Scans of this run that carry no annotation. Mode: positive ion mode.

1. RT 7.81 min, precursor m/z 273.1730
above 30% of base peak: [273.172]
below 10%: [120.042,158.059,159.046,171.066,175.065,243.138,271.077,271.128,271.226]

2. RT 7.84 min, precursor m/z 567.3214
above 30% of base peak: [300.085,312.084,313.096,411.208,437.221,465.249,535.328,551.323,553.340,567.315]

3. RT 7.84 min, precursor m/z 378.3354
above 30% of base peak: [378.334]
10-30%: [293.176,311.187]
below 10%: [211.002,249.027,254.146,283.067,336.241,357.015,358.227]

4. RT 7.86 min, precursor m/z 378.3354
above 30% of base peak: [378.331]
10-30%: [293.178,311.191]
below 10%: [142.025,294.189,300.093,313.277,329.193,334.214,376.318]

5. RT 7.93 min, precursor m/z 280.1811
above 30% of base peak: [278.182,280.180]
10-30%: [84.010,108.867,247.244,265.249,271.180]
below 10%: [120.047,219.179,231.119]

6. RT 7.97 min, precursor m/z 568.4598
above 30% of base peak: [300.087,313.096,411.205,465.252,535.328,553.341]
10-30%: [327.109,466.254,551.323,568.459]

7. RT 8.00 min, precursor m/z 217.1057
above 30% of base peak: [217.104]
below 10%: [54.930,95.087,117.936,125.129,141.824,146.022,149.131,154.104,194.123]

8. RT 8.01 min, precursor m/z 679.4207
above 30% of base peak: [679.418]
10-30%: [158.968,297.229,457.852,514.745,535.469,536.477,607.390,677.405,677.496]

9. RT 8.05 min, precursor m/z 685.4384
above 30% of base peak: [683.437,685.430]
10-30%: [353.258,547.465,681.426]
below 10%: [123.117,134.998,280.262,307.766,683.543]

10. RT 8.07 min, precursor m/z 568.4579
above 30% of base peak: [313.096,411.208,412.213,465.252,535.328,553.342,554.344]
10-30%: [300.089,437.221,537.342]

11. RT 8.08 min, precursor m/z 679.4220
above 30% of base peak: [679.415]
10-30%: [353.260,495.273,535.472]
below 10%: [166.095,323.191,338.132,536.479,641.189,677.402]

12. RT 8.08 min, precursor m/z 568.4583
above 30% of base peak: [300.086,313.095,411.204,465.255,535.332,553.342]
10-30%: [327.111,437.221,536.337,554.342]

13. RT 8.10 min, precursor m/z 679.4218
above 30% of base peak: [679.416]
10-30%: [535.468,677.392]
below 10%: [353.263,354.261,495.268,536.477,572.994,663.444,677.473]

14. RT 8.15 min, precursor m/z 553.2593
above 30% of base peak: [299.196,551.355,553.251]
10-30%: [300.199,424.710]
below 10%: [143.004,378.746,432.742,537.433,551.505]

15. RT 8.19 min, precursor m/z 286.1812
above 30% of base peak: [286.180]
below 10%: [175.063,178.079,182.062,186.049,188.068,223.892,242.132,284.159,284.288]

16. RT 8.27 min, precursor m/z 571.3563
above 30% of base peak: [553.342,571.353]
10-30%: [313.096,411.205,535.331,554.345]
below 10%: [266.153,451.237,465.252,569.230]

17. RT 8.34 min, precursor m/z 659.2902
above 30% of base peak: [659.283]
10-30%: [163.113,323.185,415.173,434.178,489.240,527.298,545.307,546.312,551.331]

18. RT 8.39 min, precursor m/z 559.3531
above 30% of base peak: [541.343,559.354]
10-30%: [283.959,341.128,355.145,397.191,415.205,523.334,524.333,542.347]

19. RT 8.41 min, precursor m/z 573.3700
above 30% of base peak: [535.331,553.342,555.357,571.352,573.368]
10-30%: [313.096,536.337,537.351,554.347,556.360]

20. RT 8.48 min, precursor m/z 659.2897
above 30% of base peak: [659.286]
10-30%: [259.168,383.124,553.256,629.405,657.369]
below 10%: [135.003,154.982,225.193,432.954]

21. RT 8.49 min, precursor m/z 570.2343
above 30% of base peak: [300.092,313.096,341.128,535.326,537.345,538.346,553.339,555.358,556.356]
10-30%: [413.218]

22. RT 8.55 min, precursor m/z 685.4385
above 30% of base peak: [685.436]
10-30%: [547.470,683.434]
below 10%: [314.321,408.357,436.252,553.257,643.303,664.442,683.539]

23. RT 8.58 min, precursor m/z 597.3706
above 30% of base peak: [579.355,595.351,597.368]
10-30%: [322.070,437.220,580.361]
below 10%: [330.094,340.122,561.344,562.362]

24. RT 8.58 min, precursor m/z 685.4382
above 30% of base peak: [685.435]
10-30%: [683.430]
below 10%: [106.965,207.173,259.273,279.826,302.172,548.471,620.349,644.302]

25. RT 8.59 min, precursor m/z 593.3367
above 30% of base peak: [313.100,314.101,322.070,337.095,455.226,463.235,491.263,561.338,579.355,593.331]

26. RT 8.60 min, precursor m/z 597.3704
above 30% of base peak: [595.350,597.368]
10-30%: [313.096,561.347,579.355,580.364]
below 10%: [322.073,335.075,562.351,581.371]

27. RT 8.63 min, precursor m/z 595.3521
above 30% of base peak: [301.096,322.069,593.332,595.352]
10-30%: [300.088,313.095,337.097,339.076,437.222,561.346]

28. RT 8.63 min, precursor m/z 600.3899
above 30% of base peak: [561.349,563.362,579.355,581.374,597.367,598.375,600.387]
10-30%: [313.095,411.203,564.365]

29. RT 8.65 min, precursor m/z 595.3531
above 30% of base peak: [313.097,322.070,339.076,579.351,595.351]
10-30%: [301.212,335.076,337.094,437.217,593.337]

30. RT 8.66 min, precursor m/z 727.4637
above 30% of base peak: [685.430,686.439]
10-30%: [589.512,659.286,687.442,727.456]
below 10%: [139.117,527.129,590.524,660.285]

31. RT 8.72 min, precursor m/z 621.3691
above 30% of base peak: [322.070,619.343,621.364]
10-30%: [321.205,337.091,339.079,446.248,460.208,547.296,619.386]

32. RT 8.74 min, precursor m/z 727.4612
above 30% of base peak: [685.433,686.435]
10-30%: [589.515,687.442,727.465]
below 10%: [443.243,443.290,563.409,591.524,725.484]

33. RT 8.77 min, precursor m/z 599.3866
above 30% of base peak: [581.372,599.384]
10-30%: [301.096,564.360,582.373,596.356,597.369]
below 10%: [313.097,437.216,579.358]

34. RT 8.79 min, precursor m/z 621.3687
above 30% of base peak: [619.348,621.368]
10-30%: [322.071,323.075,336.175,339.070]
below 10%: [340.075,449.222,460.256,587.361]

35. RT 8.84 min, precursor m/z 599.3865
above 30% of base peak: [597.363,599.385]
10-30%: [313.095,563.355,579.354,581.375,582.377,596.354]
below 10%: [300.087,439.238]

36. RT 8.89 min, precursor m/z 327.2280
above 30% of base peak: [327.226]
10-30%: [325.203]
below 10%: [161.092,200.974,223.203,231.053,265.249,266.254,287.149,313.199]

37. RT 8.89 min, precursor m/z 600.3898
above 30% of base peak: [313.096,315.108,439.236,563.361,564.363,581.371,582.376,597.359,600.385]
10-30%: [301.094]

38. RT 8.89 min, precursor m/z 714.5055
above 30% of base peak: [577.517]
10-30%: [578.524,714.498]
below 10%: [123.116,205.201,239.236,308.297,339.287,575.500,711.423]

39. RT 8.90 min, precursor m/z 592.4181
above 30% of base peak: [322.070,323.073,335.079,337.094,339.072]
10-30%: [323.129,377.130,449.222,521.272,522.291]

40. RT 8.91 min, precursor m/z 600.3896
above 30% of base peak: [563.359,581.374,582.376,597.360,600.390]
10-30%: [300.091,313.096,439.236,564.365,598.367]

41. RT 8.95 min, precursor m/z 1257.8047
above 30% of base peak: [595.348,596.354]
10-30%: [597.353,599.374]
below 10%: [519.020,578.361,581.372,594.458,670.487,1257.792]

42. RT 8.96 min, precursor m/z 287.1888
above 30% of base peak: [287.187]
below 10%: [159.048,172.072,175.063,176.070,186.051,215.108,267.260,285.167,285.295]

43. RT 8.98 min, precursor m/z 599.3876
above 30% of base peak: [599.383]
10-30%: [339.218,563.363,581.373,582.376,596.352]
below 10%: [301.096,313.097,412.204,597.361]

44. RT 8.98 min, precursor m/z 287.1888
above 30% of base peak: [287.187]
10-30%: [175.061]
below 10%: [87.934,152.117,158.058,159.047,176.063,183.238,188.071,211.167]

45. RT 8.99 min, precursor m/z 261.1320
above 30% of base peak: [175.062,261.130]
10-30%: [176.065,188.069]
below 10%: [111.942,147.068,150.138,187.061,212.879,235.975]

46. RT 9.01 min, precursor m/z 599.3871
above 30% of base peak: [581.374,599.384]
10-30%: [300.088,313.096,563.363,564.367,582.372]
below 10%: [314.101,341.127,440.237]

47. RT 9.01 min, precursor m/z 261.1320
above 30% of base peak: [261.132]
10-30%: [175.061,176.065,188.073]
below 10%: [97.063,130.894,136.899,200.112,259.080,259.145]

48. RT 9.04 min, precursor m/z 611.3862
above 30% of base peak: [327.225,328.228]
below 10%: [266.148,314.110,322.066,326.835,329.261,336.080,537.354,609.379]

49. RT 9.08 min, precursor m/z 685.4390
above 30% of base peak: [685.436]
below 10%: [135.119,320.140,496.274,547.471,621.365,664.451,665.459,683.432,683.658]

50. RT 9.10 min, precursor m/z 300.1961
above 30% of base peak: [300.193]
10-30%: [258.143,279.168,298.215]
below 10%: [177.064,182.058,257.246,258.244,270.162,273.166]

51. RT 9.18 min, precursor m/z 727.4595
above 30% of base peak: [685.433,686.437]
10-30%: [589.515,687.442,727.458]
below 10%: [226.949,239.245,427.231,590.521,725.477]

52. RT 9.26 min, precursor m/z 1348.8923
above 30% of base peak: [685.435,686.440]
below 10%: [438.269,463.199,577.514,685.547,687.002,688.442,835.444,964.821]

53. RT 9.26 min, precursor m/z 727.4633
above 30% of base peak: [685.435,686.439]
10-30%: [589.516,687.440,727.457]
below 10%: [184.073,311.251,583.473,590.515,688.435]

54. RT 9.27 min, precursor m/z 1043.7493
above 30% of base peak: [685.434,686.435]
10-30%: [381.294,382.298,687.442]
below 10%: [258.898,362.946,380.216,566.905,686.534]

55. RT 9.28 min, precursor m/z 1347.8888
above 30% of base peak: [685.431,686.437]
10-30%: [687.435,1347.884]
below 10%: [270.993,664.448,685.746,688.437,762.508,1347.898]

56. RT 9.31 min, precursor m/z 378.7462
above 30% of base peak: [79.011,95.064,146.037,158.094,209.067,226.953,248.021,329.297,341.302,377.171]

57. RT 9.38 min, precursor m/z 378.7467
above 30% of base peak: [188.998,210.967,235.273,288.202,338.920,340.082,376.184,376.323,377.182,377.242]

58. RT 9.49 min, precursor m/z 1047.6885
above 30% of base peak: [685.430,686.434]
10-30%: [226.951,381.229,384.246,708.444,1004.112,1013.788]
below 10%: [158.963,364.928]

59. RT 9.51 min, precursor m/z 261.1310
above 30% of base peak: [261.130]
10-30%: [175.063]
below 10%: [52.931,85.897,146.056,147.064,176.061,177.074,187.039,209.833]

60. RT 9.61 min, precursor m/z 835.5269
above 30% of base peak: [173.076]
10-30%: [266.043,430.910,702.870,833.509]
below 10%: [100.911,158.966,173.044,525.015,634.885]

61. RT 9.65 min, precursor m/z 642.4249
above 30% of base peak: [639.408,642.421]
10-30%: [144.074,640.412]
below 10%: [283.254,380.280,441.248,583.660,631.433,639.948]

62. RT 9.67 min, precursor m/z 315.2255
above 30% of base peak: [315.225]
10-30%: [279.170,293.186,313.206]
below 10%: [131.079,177.003,202.050,272.170,281.212,297.105]

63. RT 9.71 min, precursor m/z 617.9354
above 30% of base peak: [133.092,205.144,295.181,298.104,521.452,584.367,585.363,614.277,615.945,617.932]

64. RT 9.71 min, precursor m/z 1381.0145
above 30% of base peak: [549.486,550.488]
10-30%: [551.496,577.514,690.504,719.539,1381.028]
below 10%: [578.523,686.476,734.490]

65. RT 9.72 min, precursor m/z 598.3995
above 30% of base peak: [595.381,598.396]
10-30%: [313.097,314.100,565.376,583.393,595.917,596.390]
below 10%: [413.217,495.247]

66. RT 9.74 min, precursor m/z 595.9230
above 30% of base peak: [133.082,187.067,232.143,453.733,584.921,587.899,589.415,593.378,593.426,595.919]

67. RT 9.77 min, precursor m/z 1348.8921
above 30% of base peak: [549.482,685.431,686.439]
10-30%: [550.499,687.441,690.504,1348.877]
below 10%: [456.261,477.254,688.453]

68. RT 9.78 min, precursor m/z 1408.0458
above 30% of base peak: [549.486,550.492,575.501,576.512,577.518]
10-30%: [551.501,578.517,690.502,692.529,1406.032]

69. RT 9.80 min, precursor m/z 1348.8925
above 30% of base peak: [685.433,686.436]
10-30%: [549.485,550.488,687.440]
below 10%: [613.295,633.013,664.441,665.467,690.499]

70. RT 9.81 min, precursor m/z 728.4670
above 30% of base peak: [685.432,686.436]
10-30%: [184.071,687.440]
below 10%: [591.527,592.543,685.533,688.444,726.447,728.465]

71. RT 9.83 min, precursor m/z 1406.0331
above 30% of base peak: [549.485,550.487,575.499,576.508]
10-30%: [551.493,578.517,716.520,718.549,738.494,1406.024]

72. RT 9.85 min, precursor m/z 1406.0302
above 30% of base peak: [549.485,575.502]
10-30%: [550.491,551.492,576.507,577.515,578.517,690.513,716.513]
below 10%: [738.485]

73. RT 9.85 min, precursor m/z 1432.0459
above 30% of base peak: [575.502,576.505,577.516]
10-30%: [578.514,579.539,716.520,717.519,738.503,1432.041]
below 10%: [741.511]

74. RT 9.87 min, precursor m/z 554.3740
above 30% of base peak: [554.370]
10-30%: [543.879,551.352,551.899,552.358]
below 10%: [314.744,371.222,417.234,551.822,552.432]

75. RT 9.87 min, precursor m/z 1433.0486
above 30% of base peak: [575.501]
10-30%: [576.508,577.515,716.521,717.530]
below 10%: [578.525,712.487,718.523,760.484,1433.040]

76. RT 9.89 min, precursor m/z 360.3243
above 30% of base peak: [360.320]
10-30%: [226.954,267.264,319.037]
below 10%: [187.050,237.132,247.122,342.306,358.227,358.355]

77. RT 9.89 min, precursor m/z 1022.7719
above 30% of base peak: [685.432,686.438]
10-30%: [687.440]
below 10%: [226.949,361.322,365.144,365.194,402.903,760.483,761.490]

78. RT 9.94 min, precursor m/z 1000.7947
above 30% of base peak: [495.261,551.325,607.389,663.454,664.457]
10-30%: [337.106,608.395,760.486,997.707,998.692]

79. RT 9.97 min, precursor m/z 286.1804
above 30% of base peak: [175.062,286.178]
10-30%: [146.056,176.066,186.054,188.071,270.282,284.162]
below 10%: [170.063,235.172]

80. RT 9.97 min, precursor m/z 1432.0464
above 30% of base peak: [575.503,576.506]
10-30%: [577.512,716.522,717.531,1432.037]
below 10%: [579.516,738.507,741.524,760.486]

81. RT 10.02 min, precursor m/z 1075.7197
above 30% of base peak: [413.265,685.434,686.438]
10-30%: [301.138,410.309,412.896,414.267,687.445,760.470,1075.707]

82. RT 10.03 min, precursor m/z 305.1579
above 30% of base peak: [305.157]
below 10%: [148.177,172.093,247.091,258.882,281.082,284.995,287.273,303.109,303.140]

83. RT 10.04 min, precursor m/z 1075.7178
above 30% of base peak: [413.264,685.433,686.436]
10-30%: [414.280]
below 10%: [116.121,687.438,734.468,736.476,761.485,1075.710]

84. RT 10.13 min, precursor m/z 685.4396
above 30% of base peak: [685.436]
10-30%: [549.486]
below 10%: [120.965,360.328,548.193,550.487,551.498,663.455,665.460,683.435]

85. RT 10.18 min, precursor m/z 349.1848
above 30% of base peak: [349.182]
below 10%: [124.960,233.290,280.962,292.181,307.281,331.260,347.144,347.182,347.297]

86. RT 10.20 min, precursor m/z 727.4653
above 30% of base peak: [685.433,686.437]
10-30%: [687.442,727.457]
below 10%: [184.073,591.531,688.438]

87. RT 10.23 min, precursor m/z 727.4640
above 30% of base peak: [685.434,686.435]
10-30%: [687.441,727.460]
below 10%: [184.074,591.531,688.439]

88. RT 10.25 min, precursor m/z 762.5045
above 30% of base peak: [184.074,760.482,762.498]
10-30%: [413.208,415.239,478.229,506.265,717.439,759.563,760.583]

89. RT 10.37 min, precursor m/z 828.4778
above 30% of base peak: [760.481,761.483,762.493,828.473]
10-30%: [167.978,327.226,430.915,441.289,478.232,825.699]

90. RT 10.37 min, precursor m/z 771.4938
above 30% of base peak: [771.486]
10-30%: [108.079,184.072,226.943,430.909,498.899,504.311,575.492,701.417,769.550]

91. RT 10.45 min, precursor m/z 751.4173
above 30% of base peak: [709.381,710.382,711.375,712.379]
10-30%: [120.962,265.973,572.481,693.359,713.370,714.396]

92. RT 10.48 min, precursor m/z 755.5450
above 30% of base peak: [164.011,184.073,413.203,710.386,711.378,712.385]
10-30%: [120.965,183.133,613.542,709.376]

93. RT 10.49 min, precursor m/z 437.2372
above 30% of base peak: [437.236]
below 10%: [149.021,265.129,284.266,301.004,361.299,399.249,406.212,423.246,435.220]

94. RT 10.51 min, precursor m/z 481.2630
above 30% of base peak: [481.261]
10-30%: [441.295]
below 10%: [171.061,303.093,329.261,391.200,438.240,445.681,468.790,474.286]

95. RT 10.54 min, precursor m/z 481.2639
above 30% of base peak: [481.261]
below 10%: [149.019,158.958,165.179,208.906,214.121,257.143,355.176,407.204,411.241]

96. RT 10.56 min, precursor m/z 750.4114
above 30% of base peak: [709.377,711.376]
10-30%: [710.379,712.381]
below 10%: [195.008,474.941,683.440,693.337,695.341,713.402]

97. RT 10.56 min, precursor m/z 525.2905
above 30% of base peak: [525.288]
10-30%: [256.238,270.280,271.279,283.263,523.602]
below 10%: [263.164,459.284,522.343,522.411]

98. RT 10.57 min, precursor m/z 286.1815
above 30% of base peak: [175.061,186.054,187.058,188.073,189.079,286.180]
10-30%: [201.962,212.769,225.871,284.290]

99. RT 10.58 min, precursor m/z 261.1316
above 30% of base peak: [261.130]
below 10%: [171.076,175.061,176.067,209.177,225.214,226.149,249.282,259.079,259.136]

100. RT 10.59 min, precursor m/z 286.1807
above 30% of base peak: [175.060,186.054,188.072,286.179]
10-30%: [75.950,101.057,176.072,187.053,199.963,201.079]

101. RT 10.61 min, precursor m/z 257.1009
above 30% of base peak: [257.098]
below 10%: [133.103,143.976,147.061,175.064,186.058,187.055,217.133,231.083,255.121]

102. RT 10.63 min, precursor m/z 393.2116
above 30% of base peak: [393.209]
10-30%: [391.162]
below 10%: [149.024,177.106,218.922,229.049,319.172,326.181,342.747,342.983]

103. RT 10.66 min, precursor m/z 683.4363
above 30% of base peak: [683.433]
10-30%: [44.912,140.076,281.054,419.220,547.477,613.337,614.401,663.457]
below 10%: [439.209]

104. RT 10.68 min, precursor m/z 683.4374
above 30% of base peak: [683.434]
10-30%: [226.955,547.480]
below 10%: [284.253,345.164,387.192,430.927,607.374,652.401,681.450]

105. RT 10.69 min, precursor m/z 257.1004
above 30% of base peak: [257.100]
10-30%: [134.080]
below 10%: [188.069,192.874,200.070,226.048,226.152,241.141,242.041,255.143]

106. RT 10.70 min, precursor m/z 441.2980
above 30% of base peak: [441.296]
10-30%: [399.251,438.237,439.235,439.289]
below 10%: [171.001,287.776,394.382,398.971,438.417]

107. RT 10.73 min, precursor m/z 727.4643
above 30% of base peak: [685.430,686.442,727.458]
10-30%: [320.877,589.525,591.532,725.450]
below 10%: [323.989,401.945,473.329]

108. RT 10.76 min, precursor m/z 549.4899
above 30% of base peak: [157.107,221.144,247.203,337.100,425.213,449.229,481.261,505.288,507.305,508.541]

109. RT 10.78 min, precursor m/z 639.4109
above 30% of base peak: [639.410]
10-30%: [569.306]
below 10%: [243.129,286.182,325.962,369.220,436.938,495.464,635.485,637.456]

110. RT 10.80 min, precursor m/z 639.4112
above 30% of base peak: [639.408]
10-30%: [283.263,495.434,569.331,570.316,637.355,637.397]
below 10%: [74.039,220.184,391.189]

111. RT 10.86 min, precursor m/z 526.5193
above 30% of base peak: [270.277,271.283,526.514]
10-30%: [283.261,284.264,289.200,319.166,388.855,389.232,524.830]

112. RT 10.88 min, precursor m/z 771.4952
above 30% of base peak: [195.004,226.949,771.487]
10-30%: [158.967,353.349,362.932,498.901,566.882,578.537,769.506]

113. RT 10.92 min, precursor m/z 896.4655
above 30% of base peak: [760.483,761.484,896.461]
10-30%: [226.951,441.296,478.215,719.448,762.498,763.503,828.475]

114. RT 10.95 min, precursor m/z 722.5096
above 30% of base peak: [577.514,578.518,579.522,685.430,718.531]
10-30%: [217.104,226.956,576.509,580.514,719.542]

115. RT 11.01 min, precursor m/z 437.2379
above 30% of base peak: [437.236]
below 10%: [230.980,232.974,252.886,266.967,330.085,400.447,435.198,435.232,435.342]

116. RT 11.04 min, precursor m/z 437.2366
above 30% of base peak: [437.233]
below 10%: [133.091,184.884,192.187,222.081,232.899,255.818,338.097,347.246,361.375]

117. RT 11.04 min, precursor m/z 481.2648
above 30% of base peak: [441.297,481.260]
10-30%: [433.344,442.297,479.242]
below 10%: [218.113,249.094,263.041,359.366,479.401]

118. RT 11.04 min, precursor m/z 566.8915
above 30% of base peak: [158.962,226.951,294.942,362.928,430.914]
10-30%: [304.196,425.227,441.241,564.326,565.343]

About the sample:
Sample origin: Pseudomonas
Acquired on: maXis
Preparation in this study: Bacterial cultures extracted with ethyl acetate or methanol; LC-MS on a maXis qTOF.
This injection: extract: ethyl acetate
Title: Pseudomonas Isolates HumanLung CF
